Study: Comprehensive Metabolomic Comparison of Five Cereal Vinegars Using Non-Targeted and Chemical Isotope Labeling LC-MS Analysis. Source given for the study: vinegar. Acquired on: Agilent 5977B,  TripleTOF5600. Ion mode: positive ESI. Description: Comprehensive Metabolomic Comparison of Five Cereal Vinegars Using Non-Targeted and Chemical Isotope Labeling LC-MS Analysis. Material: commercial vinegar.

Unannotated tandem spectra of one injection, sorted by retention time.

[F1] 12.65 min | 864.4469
- DOMINANT [above 25% of base peak]: 394.1660, 507.2538, 620.3354
- INTERMEDIATE [5-25%]: 245.1100, 283.1371, 366.1791, 479.2580, 592.3356, 864.4583
- MINOR [below 5%]: 186.0876, 197.1283, 236.1135, 254.1512, 358.1871, 366.1577, 461.2612, 463.2638, 592.3097

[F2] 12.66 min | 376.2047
- DOMINANT [above 25% of base peak]: 70.0681, 136.0761, 229.1535, 235.1427, 263.1394, 279.1318
- INTERMEDIATE [5-25%]: 55.0577, 72.0828, 86.0976, 91.0561, 119.0489, 120.0788, 165.0531, 169.1320, 182.0834, 197.1249, 197.1364, 217.1335, 249.1534, 259.1420, 294.1776, 330.2313, 358.1940, 358.2219, 360.1879
- MINOR [below 5%]: 123.0452, 233.1220, 245.1356

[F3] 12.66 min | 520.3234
- DOMINANT [above 25% of base peak]: 230.1394, 277.1949, 305.1891, 436.2813, 466.2891, 502.3154
- INTERMEDIATE [5-25%]: 136.0753, 164.1095, 194.1185, 196.1407, 212.1322, 221.1211, 277.1821, 279.1261, 289.1933, 307.2056, 317.1862, 323.1980, 325.2087, 325.2234, 335.2059, 353.2092, 371.2114, 418.2667, 423.2233, 448.2870, 502.2116, 520.3297

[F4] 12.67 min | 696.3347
- DOMINANT [above 25% of base peak]: 217.1326, 337.1520, 553.2775, 581.2753, 696.3371
- INTERMEDIATE [5-25%]: 181.0955, 191.0758, 207.0944, 208.1023, 209.0954, 213.1263, 245.1225, 263.1382, 328.1634, 345.1959, 360.1737, 360.1941, 369.1473, 373.1950, 434.1994, 454.2326, 482.2227, 488.2523, 553.3083, 599.2581, 678.2794, 678.3672, 679.3604

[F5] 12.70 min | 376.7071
- DOMINANT [above 25% of base peak]: 70.0674, 136.0751, 235.1456, 263.1405, 279.1340
- INTERMEDIATE [5-25%]: 71.0698, 72.0823, 86.0957, 91.0565, 119.0510, 120.0787, 123.0456, 137.0783, 165.0515, 169.1325, 175.0840, 182.0766, 197.1308, 229.1553, 236.1490, 245.1323, 249.1580, 264.1390, 294.1777, 330.2104, 358.2078, 360.1847, 361.2005

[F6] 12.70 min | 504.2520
- DOMINANT [above 25% of base peak]: 70.0669, 279.1354, 280.1338, 504.2459
- INTERMEDIATE [5-25%]: 71.0690, 197.1254, 198.1339, 234.1307
- MINOR [below 5%]: 84.0449, 86.0955, 162.1019, 182.0785, 244.1378, 279.2412, 323.1696, 342.0898, 414.1158, 486.2242

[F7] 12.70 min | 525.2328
- DOMINANT [above 25% of base peak]: 525.2303
- INTERMEDIATE [5-25%]: 265.1157, 362.1682
- MINOR [below 5%]: 70.0659, 72.0855, 138.0517, 162.0579, 177.0530, 193.0966, 227.1062, 259.2023, 280.1428, 300.1594, 301.1235, 344.1562, 344.1730, 361.1426, 362.2014, 382.2816, 426.1241, 454.1828, 479.2045, 507.2047, 507.2543, 507.2815

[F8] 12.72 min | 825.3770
- DOMINANT [above 25% of base peak]: 337.1469, 466.1893, 682.3226, 710.3118, 825.3771
- INTERMEDIATE [5-25%]: 217.1341, 241.0809, 245.1265, 258.1071, 338.1384, 355.1573, 360.1893, 502.2227, 563.2260, 563.2530
- MINOR [below 5%]: 181.0973, 209.0948, 226.1219, 227.1042, 240.0974, 263.1343, 376.1944, 392.1746, 448.1808, 471.2139, 484.2210, 545.2389, 664.2826

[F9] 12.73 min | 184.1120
- DOMINANT [above 25% of base peak]: 141.0690, 167.0697, 168.0790, 169.0869, 184.1102
- INTERMEDIATE [5-25%]: 115.0531, 127.0532, 128.0608, 139.0521, 140.0591, 154.0629, 156.0759, 166.0628
- MINOR [below 5%]: 77.0396, 143.0701

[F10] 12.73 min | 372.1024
- DOMINANT [above 25% of base peak]: 73.0470, 251.9656, 266.0214, 266.9996, 267.9995, 282.0511, 356.0742
- INTERMEDIATE [5-25%]: 73.0565, 74.0503, 86.0970, 130.0619, 144.1017, 147.0597, 164.1085, 208.0250, 222.9464, 223.9333, 244.0928, 248.9896, 249.9859, 250.9685, 266.1474, 269.9806, 281.0490, 284.1252, 299.1189, 336.2473, 356.0547

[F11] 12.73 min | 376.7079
- DOMINANT [above 25% of base peak]: 70.0673, 120.0829, 136.0752, 169.1335, 217.1312, 235.1424, 263.1349, 279.1324
- INTERMEDIATE [5-25%]: 71.0710, 72.0830, 86.0991, 91.0558, 119.0491, 123.0424, 137.0799, 165.0542, 197.1307, 229.1496, 245.1267, 264.1302, 279.1749, 280.1422, 331.2046, 357.1876, 358.2145, 358.2334, 360.1895
- MINOR [below 5%]: 104.0543

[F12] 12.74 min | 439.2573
- DOMINANT [above 25% of base peak]: 70.0680, 183.1485, 211.1436, 229.1563, 324.2272
- INTERMEDIATE [5-25%]: 86.0962, 116.0728, 183.1145, 225.1249, 296.2238
- MINOR [below 5%]: 72.0834, 84.0470, 138.0879, 169.1353, 197.1288, 215.1335, 241.1411, 280.1358, 296.1978, 324.1955, 326.2039, 336.1399, 349.1394, 421.1617

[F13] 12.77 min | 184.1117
- DOMINANT [above 25% of base peak]: 141.0681, 167.0717, 168.0787, 169.0866, 184.1100
- INTERMEDIATE [5-25%]: 115.0535, 127.0522, 128.0626, 139.0554, 140.0621, 154.0634, 156.0792, 166.0641
- MINOR [below 5%]: 117.0545, 142.0719, 143.0704, 153.0555

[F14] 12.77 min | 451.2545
- DOMINANT [above 25% of base peak]: 70.0716, 86.0981, 130.0669, 166.0888, 173.0982, 181.0951, 209.0924, 215.1239, 243.1681, 354.1864, 407.1926
- INTERMEDIATE [5-25%]: 69.0736, 84.0479, 126.0973, 128.1056, 149.1051, 180.0495, 190.0516, 193.0909, 207.0743, 223.0424, 256.1070, 274.1743, 308.1697, 433.1596

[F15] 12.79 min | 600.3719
- DOMINANT [above 25% of base peak]: 263.1390
- INTERMEDIATE [5-25%]: 70.0674, 120.0806, 166.0861, 181.0978, 209.0915, 214.1212, 217.1340, 227.1019, 338.1353, 360.1932, 370.2065, 374.1708, 392.1844, 457.2090, 554.2706, 582.2532
- MINOR [below 5%]: 84.0462, 102.0536, 197.0959, 241.0765, 245.1249, 353.1888, 469.2681, 469.3004, 485.2323, 582.2791, 600.3772

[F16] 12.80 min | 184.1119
- DOMINANT [above 25% of base peak]: 141.0688, 167.0711, 168.0794, 169.0865, 184.1103
- INTERMEDIATE [5-25%]: 115.0536, 127.0533, 128.0591, 139.0548, 154.0634, 156.0755, 166.0638
- MINOR [below 5%]: 77.0406, 92.0512, 102.0470, 116.0625, 140.0626, 142.0765, 143.0703, 152.0573

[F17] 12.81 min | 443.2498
- DOMINANT [above 25% of base peak]: 86.0985, 197.1281, 266.1509, 310.2143
- INTERMEDIATE [5-25%]: 69.0737, 70.0673, 116.0687, 126.0507, 171.0708, 181.0635, 187.1400, 199.1777, 227.1785, 229.1588, 245.1824, 281.1760, 284.1564, 284.1747, 294.1439, 312.1443, 312.1601, 323.1840, 323.2052, 328.2159, 407.2180, 425.2406, 443.2434, 443.2543

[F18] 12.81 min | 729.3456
- DOMINANT [above 25% of base peak]: 245.1121, 505.2285, 729.3425
- INTERMEDIATE [5-25%]: 70.0660, 233.1285, 322.1736, 322.1872, 457.2343, 457.2583, 485.2382, 711.3065
- MINOR [below 5%]: 213.1206, 215.1434, 227.1100, 239.1404, 244.1303, 261.1223, 408.1751, 485.2588, 711.3434

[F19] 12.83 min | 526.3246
- DOMINANT [above 25% of base peak]: 70.0666, 72.0836, 86.0998, 201.1206, 210.0824, 213.1192, 215.1317, 229.1536, 280.1638, 306.1266, 343.1689, 376.1945, 383.2455, 411.2836, 508.2470
- INTERMEDIATE [5-25%]: 116.0751, 137.0639, 185.0910, 241.1636, 298.1751, 392.1596

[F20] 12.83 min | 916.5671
- DOMINANT [above 25% of base peak]: 899.5500
- INTERMEDIATE [5-25%]: 147.1009, 477.1944, 478.2346, 478.2671, 807.5009, 881.5345
- MINOR [below 5%]: 203.1316, 223.1182, 295.1784, 367.2177, 587.3737, 807.4446, 896.6603, 899.4101

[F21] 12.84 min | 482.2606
- DOMINANT [above 25% of base peak]: 144.1015, 240.0979
- INTERMEDIATE [5-25%]: 70.0680, 72.0829, 84.0469, 129.0602, 129.0688, 195.0786, 205.0485, 212.0986, 222.0803, 229.1089, 243.1740, 311.1631, 429.1654, 446.1034, 464.1844, 464.2290
- MINOR [below 5%]: 198.0818, 254.1009, 270.1559, 287.0445, 302.1348, 311.1774, 339.1651

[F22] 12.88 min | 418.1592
- DOMINANT [above 25% of base peak]: 168.0687, 187.1057, 400.2397, 418.1533
- INTERMEDIATE [5-25%]: 72.0861, 86.0995, 120.0784, 123.0353, 124.0538, 132.0954, 136.0691, 138.0496, 146.0654, 146.0799, 162.0948, 167.0708, 171.0894, 181.0532, 191.0801, 211.0870, 275.0676, 280.1087, 310.0739, 324.0880, 338.1132, 370.1410, 400.1564, 400.1832

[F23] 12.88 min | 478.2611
- DOMINANT [above 25% of base peak]: 478.2629
- INTERMEDIATE [5-25%]: 134.0954, 222.0844, 264.1471, 307.1750, 450.2337
- MINOR [below 5%]: 72.0825, 86.0990, 149.0801, 161.1161, 178.0874, 179.0318, 179.0434, 179.1237, 200.1242, 205.0574, 215.1404, 240.0986, 268.0780, 276.1125, 284.0527, 292.0941, 319.1174, 353.1751, 362.1694, 443.2212, 460.2606

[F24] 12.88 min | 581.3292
- DOMINANT [above 25% of base peak]: 70.0669, 183.1474, 211.1423, 337.1545, 342.2350, 422.2349, 450.2299
- INTERMEDIATE [5-25%]: 84.0476, 86.1006, 129.0732, 195.0755, 240.0965, 245.1812, 267.0381, 310.2181, 319.1666, 324.2341, 337.1325, 405.2299, 450.2581, 451.2230, 477.2004, 581.3259
- MINOR [below 5%]: 292.1236, 355.2295

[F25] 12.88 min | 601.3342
- DOMINANT [above 25% of base peak]: 217.1344, 242.1491, 245.1292, 360.1933, 486.2697, 601.3270
- INTERMEDIATE [5-25%]: 70.0669, 86.0988, 116.0704, 120.0842, 131.1178, 208.1022, 225.1264, 227.1007, 263.1395, 339.1879, 468.2658
- MINOR [below 5%]: 181.0920, 214.1601, 264.1308, 279.1276, 280.1332, 344.1935, 355.1667, 357.1712, 358.2165, 373.1880, 423.2425

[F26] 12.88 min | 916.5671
- DOMINANT [above 25% of base peak]: 899.5331
- INTERMEDIATE [5-25%]: 147.1006, 367.2289, 478.2714, 494.2144, 916.5656
- MINOR [below 5%]: 131.0787, 203.1272, 223.1138, 295.1738, 351.1967, 478.2338, 674.7522, 807.4662, 898.2411

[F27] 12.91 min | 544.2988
- DOMINANT [above 25% of base peak]: 70.0687, 147.0418, 173.0948, 255.1329, 273.1511, 354.1916, 354.2047, 431.2363, 508.2564, 544.2982
- INTERMEDIATE [5-25%]: 72.0888, 86.0973, 137.0558, 158.1129, 177.0569, 182.0820, 225.0619, 235.1474, 254.1290, 342.1422, 526.2344

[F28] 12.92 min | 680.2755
- DOMINANT [above 25% of base peak]: 177.0544, 309.0966
- INTERMEDIATE [5-25%]: 145.0280, 405.1214, 441.1366, 680.2842
- MINOR [below 5%]: 149.0698, 195.0669, 267.1249, 291.0847, 308.1208, 573.1644, 634.1414, 662.2259

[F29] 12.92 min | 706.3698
- DOMINANT [above 25% of base peak]: 217.1296, 320.1576, 461.2284, 461.2535, 688.2062, 688.3543
- INTERMEDIATE [5-25%]: 86.0978, 245.1169, 245.1335, 247.1017, 251.1345, 263.1297, 280.1158, 299.1739, 309.0994, 316.1759, 326.1650, 426.1929, 431.1807, 671.1315, 704.0662

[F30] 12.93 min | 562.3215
- DOMINANT [above 25% of base peak]: 215.1358, 302.1713, 562.3245
- INTERMEDIATE [5-25%]: 70.0675, 120.0823, 157.0992, 185.0921, 213.1205, 233.1687, 261.1602, 284.1622, 518.2751, 544.2919, 544.3192
- MINOR [below 5%]: 72.0771, 86.0990, 157.0902, 167.0778, 261.1067, 263.1288, 348.1890, 431.2368, 478.2003, 501.1205, 526.2909, 544.1731, 544.2093, 544.2422

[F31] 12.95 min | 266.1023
- DOMINANT [above 25% of base peak]: 77.0378, 79.0556, 135.0414
- INTERMEDIATE [5-25%]: 50.0199, 69.0309, 91.0589, 107.0413, 120.0787, 164.0683, 180.0771, 251.0922, 266.1061
- MINOR [below 5%]: 144.0835, 188.0598, 250.0733

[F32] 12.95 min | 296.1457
- DOMINANT [above 25% of base peak]: 136.0747, 195.0882, 222.1013, 223.1097
- INTERMEDIATE [5-25%]: 91.0571, 119.0479, 123.0476, 129.0562, 147.0436, 149.0182, 165.0596, 166.0569, 167.0882, 168.0772, 180.0877, 181.0708, 181.0829, 182.0868, 182.1015, 190.0555, 193.0703, 208.0874, 221.1035, 224.1187, 250.1364
- MINOR [below 5%]: 165.0675, 250.0756, 267.1234

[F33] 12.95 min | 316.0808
- DOMINANT [above 25% of base peak]: 65.0406, 121.0297, 135.0445, 165.0169
- INTERMEDIATE [5-25%]: 70.0671, 77.0434, 79.0558, 93.0358, 97.0314, 106.0694, 107.0496, 152.0736, 196.0793, 270.1084, 298.0826, 298.1082
- MINOR [below 5%]: 93.0751, 97.0195, 109.0318, 121.0628, 128.0564, 129.1022, 132.0549, 152.0645, 166.1146, 184.0760, 212.0570

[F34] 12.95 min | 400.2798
- DOMINANT [above 25% of base peak]: 70.0680, 169.1350, 229.1588, 287.1388, 301.2129, 382.2833
- INTERMEDIATE [5-25%]: 72.0831, 86.0991, 110.0746, 124.0770, 134.0630, 145.0283, 146.0595, 177.0556, 183.1550, 197.1322, 198.0256, 198.0491, 198.1219, 204.1613, 211.1353, 223.1057, 226.1270, 233.9846, 250.0823, 274.0610, 283.2015, 382.3178

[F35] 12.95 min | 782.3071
- DOMINANT [above 25% of base peak]: 177.0552, 309.0972, 441.1422
- INTERMEDIATE [5-25%]: 145.0256, 538.3073
- MINOR [below 5%]: 308.1148, 405.1019, 573.1808, 764.3299

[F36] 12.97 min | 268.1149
- DOMINANT [above 25% of base peak]: 93.0309, 153.0732, 167.0317, 168.0683, 179.0777, 239.1320, 251.1264
- INTERMEDIATE [5-25%]: 79.0639, 103.0573, 106.0667, 113.9640, 134.0760, 137.0186, 194.0894, 239.1421

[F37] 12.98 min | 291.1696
- DOMINANT [above 25% of base peak]: 70.0676, 120.0800, 194.1154
- INTERMEDIATE [5-25%]: 217.1378
- MINOR [below 5%]: 91.0593, 93.0688, 103.0542, 118.0685, 135.0752

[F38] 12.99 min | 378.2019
- DOMINANT [above 25% of base peak]: 120.0812, 219.1480, 378.1981
- INTERMEDIATE [5-25%]: 72.0832, 103.0581, 200.1089, 228.1017, 247.1386, 265.1157, 279.1721, 307.0594
- MINOR [below 5%]: 55.0576, 70.0669, 77.0409, 86.0987, 121.0591, 132.1014, 154.0827, 165.0747, 219.0992, 314.1503

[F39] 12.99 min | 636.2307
- DOMINANT [above 25% of base peak]: 507.1926, 600.3230, 636.2278
- INTERMEDIATE [5-25%]: 177.0531, 203.0992, 213.1254, 264.1378, 289.1115, 309.1020, 350.1229, 364.1328, 366.1125, 366.1335, 394.1127, 461.1796, 463.1885, 488.2417, 489.1909, 546.2568, 552.2681, 572.1977, 574.1897, 590.2156, 598.2679, 600.2763, 618.2305, 618.2748, 618.3118

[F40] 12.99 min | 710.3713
- DOMINANT [above 25% of base peak]: 183.1535, 211.1411, 342.2274, 342.2457, 551.2869, 579.2678, 579.2930, 692.2888
- INTERMEDIATE [5-25%]: 86.0991, 195.0758, 227.1030, 240.0911, 240.1171, 245.1058, 245.1256, 333.1337, 352.1130, 353.1804, 354.1411, 355.1503, 360.1833, 403.1544, 449.1729, 466.1753, 466.1911, 551.2711, 594.2648, 664.2906

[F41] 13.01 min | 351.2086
- DOMINANT [above 25% of base peak]: 351.2054
- INTERMEDIATE [5-25%]: 86.0982, 111.0907, 121.0642, 145.0259, 146.0662, 174.0473, 231.1498
- MINOR [below 5%]: 69.0360, 77.0396, 91.0610, 93.0682, 103.0558, 153.0652, 154.0541, 157.0684, 177.0755, 203.0807, 220.0783, 231.1577, 241.1219, 250.1089, 260.1814

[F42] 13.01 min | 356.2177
- DOMINANT [above 25% of base peak]: 86.0978, 129.0647, 132.1017, 197.1278
- INTERMEDIATE [5-25%]: 69.0719, 84.0464, 169.1314, 227.0954, 338.1495
- MINOR [below 5%]: 70.0668, 116.0726, 157.0825, 213.1227, 225.1265, 294.1266, 312.1634

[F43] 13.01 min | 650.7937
- DOMINANT [above 25% of base peak]: 279.1295, 337.1455, 338.1300, 441.2012, 554.2640, 582.2471
- INTERMEDIATE [5-25%]: 70.0669, 181.0943, 185.0872, 191.0810, 209.0936, 217.1383, 227.1073, 245.1140, 279.1524, 313.1543, 330.1781, 389.1916, 434.2072
- MINOR [below 5%]: 101.0697, 102.0588, 167.1145, 295.1258, 424.1602

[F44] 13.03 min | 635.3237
- DOMINANT [above 25% of base peak]: 230.1307, 263.1369, 291.1615, 309.1805, 551.2777, 581.2876, 599.3253, 635.3317
- INTERMEDIATE [5-25%]: 70.0682, 164.1057, 181.0952, 194.1124, 203.1008, 212.1229, 213.1198, 226.1205, 261.1469, 261.1628, 273.0920, 295.1560, 337.1614, 360.1859, 471.2392, 473.2839, 486.2401, 597.2527, 617.2545, 617.3152

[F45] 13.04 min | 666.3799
- DOMINANT [above 25% of base peak]: 169.1329, 246.1445, 296.1953, 322.1746, 421.2478, 442.2644, 520.3073
- INTERMEDIATE [5-25%]: 70.0680, 147.0738, 197.1286, 225.1219, 229.1251, 268.1990, 313.1601, 393.2534, 492.3026, 492.3211, 505.1690, 582.2867, 612.3013
- MINOR [below 5%]: 130.0526, 211.1066, 213.1141, 239.1331, 354.1387, 393.2242, 406.1795, 424.2608

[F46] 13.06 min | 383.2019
- DOMINANT [above 25% of base peak]: 70.0688, 145.0288, 154.0725, 203.0737, 279.0951, 293.0602, 295.1658, 300.0288, 311.1434
- INTERMEDIATE [5-25%]: 120.0713, 151.0431, 177.0558, 323.2031, 365.1768

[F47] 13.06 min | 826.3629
- DOMINANT [above 25% of base peak]: 467.1773, 683.3047, 711.2964, 826.3519
- INTERMEDIATE [5-25%]: 217.1333, 241.0795, 245.1304, 259.0884, 292.1375, 338.1421, 356.1453, 360.1933, 503.2212, 564.2338, 564.2759, 569.2004, 808.3357, 809.4816
- MINOR [below 5%]: 102.0560, 181.0945, 209.0993, 263.1491, 310.1273, 467.1973, 665.3055, 808.2093, 808.2815, 809.4602

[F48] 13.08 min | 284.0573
- DOMINANT [above 25% of base peak]: 168.9943, 225.0196, 243.0309
- INTERMEDIATE [5-25%]: 56.9447, 70.9592, 72.9393, 91.0555, 120.9744, 125.0015, 126.9849, 150.9822, 151.0142, 174.9833, 179.0170, 207.0102, 223.0126
- MINOR [below 5%]: 55.9366, 105.0346, 128.9629, 138.9808, 140.9631, 141.0018, 152.9641, 152.9992, 180.9986, 181.0307, 187.0053, 261.0610

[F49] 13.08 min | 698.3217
- DOMINANT [above 25% of base peak]: 199.1064, 227.0995, 342.1619, 375.1864, 489.2215, 490.2496, 555.2714, 583.2437, 583.2677, 680.2087, 698.3141
- INTERMEDIATE [5-25%]: 70.0659, 181.0898, 217.1353, 218.1441, 228.1063, 245.1281, 246.1287, 343.1716, 347.1753, 374.1577, 374.1742, 375.1654, 454.2116, 554.2732, 582.2444, 592.2231, 644.3644

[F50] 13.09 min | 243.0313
- DOMINANT [above 25% of base peak]: 226.1243, 227.1248, 228.1313
- INTERMEDIATE [5-25%]: 72.9393, 144.0781, 154.0690, 158.0986, 159.1030, 171.0977, 174.1204, 174.9944, 175.1330, 182.0880, 195.0892, 197.1175, 199.1246
- MINOR [below 5%]: 127.0562, 145.0838, 150.9787, 159.0891, 160.1118, 167.0653, 168.9925, 183.0863, 187.0044, 191.0811, 196.0811, 200.1060

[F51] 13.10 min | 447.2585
- DOMINANT [above 25% of base peak]: 263.1392
- INTERMEDIATE [5-25%]: 70.0667, 86.0982, 140.1092, 173.0972, 189.0974, 259.0842, 315.1902, 429.2195
- MINOR [below 5%]: 71.0343, 116.0630, 120.0833, 157.1353, 212.1257, 219.1299, 235.1116, 238.0790, 355.1071, 393.2152
